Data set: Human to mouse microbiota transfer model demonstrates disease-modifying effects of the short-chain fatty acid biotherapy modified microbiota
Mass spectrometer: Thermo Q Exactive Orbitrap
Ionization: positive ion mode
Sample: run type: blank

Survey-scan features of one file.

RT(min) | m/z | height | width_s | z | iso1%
0.37 | 103.0868 | 3.0e5 | 7 | - | -
0.47 | 340.2942 | 1.1e5 | 9 | - | -
0.49 | 103.0867 | 3.2e5 | 12 | - | -
0.49 | 128.0820 | 1.6e5 | 7 | - | -
0.49 | 98.0714 | 9.9e4 | 14 | - | -
0.68 | 340.3312 | 1.3e5 | 9 | - | -
0.74 | 227.1395 | 9.5e4 | 14 | - | -
0.82 | 340.3269 | 9.4e4 | 9 | 2 | 49
0.97 | 340.1936 | 9.2e4 | 9 | - | -
1.01 | 212.1289 | 9.7e4 | 21 | - | -
1.08 | 103.0867 | 2.1e5 | 9 | - | -
1.11 | 235.9131 | 1.8e5 | 4 | - | -
1.27 | 103.0867 | 2.3e5 | 4 | - | -
1.30 | 340.2040 | 1.1e5 | 106 | - | -
1.35 | 340.1795 | 9.8e4 | 6 | - | -
1.35 | 340.7188 | 8.4e4 | 13 | - | -
1.43 | 453.2780 | 1.3e5 | 128 | - | -
1.45 | 103.0868 | 3.3e5 | 9 | - | -
1.45 | 110.0714 | 9.1e4 | 16 | - | -
1.49 | 99.0554 | 8.4e4 | 61 | - | -
1.53 | 235.9133 | 1.8e5 | 4 | - | -
1.61 | 233.9154 | 2.1e5 | 4 | - | -
1.64 | 103.0868 | 1.5e5 | 6 | - | -
1.83 | 340.3158 | 9.4e4 | 10 | - | -
1.83 | 227.1395 | 8.6e4 | 20 | - | -
1.85 | 343.3075 | 1.3e5 | 29 | - | -
1.85 | 340.1932 | 1.1e5 | 18 | - | -
2.02 | 103.0867 | 1.4e5 | 5 | - | -
2.07 | 100.1123 | 1.4e5 | 156 | - | -
2.10 | 235.9133 | 1.9e5 | 4 | - | -
2.15 | 212.1288 | 1.1e5 | 8 | - | -
2.28 | 340.3030 | 1.5e5 | 44 | - | -
2.33 | 340.3294 | 1.2e5 | 4 | - | -
2.36 | 340.2040 | 1.0e5 | 7 | - | -
2.50 | 103.0867 | 3.1e5 | 7 | - | -
2.50 | 110.0714 | 9.5e4 | 12 | - | -
2.65 | 103.0867 | 1.9e5 | 6 | - | -
2.68 | 227.1391 | 9.0e4 | 13 | - | -
2.73 | 137.0822 | 8.7e4 | 11 | - | -
2.79 | 340.3297 | 1.2e5 | 5 | - | -
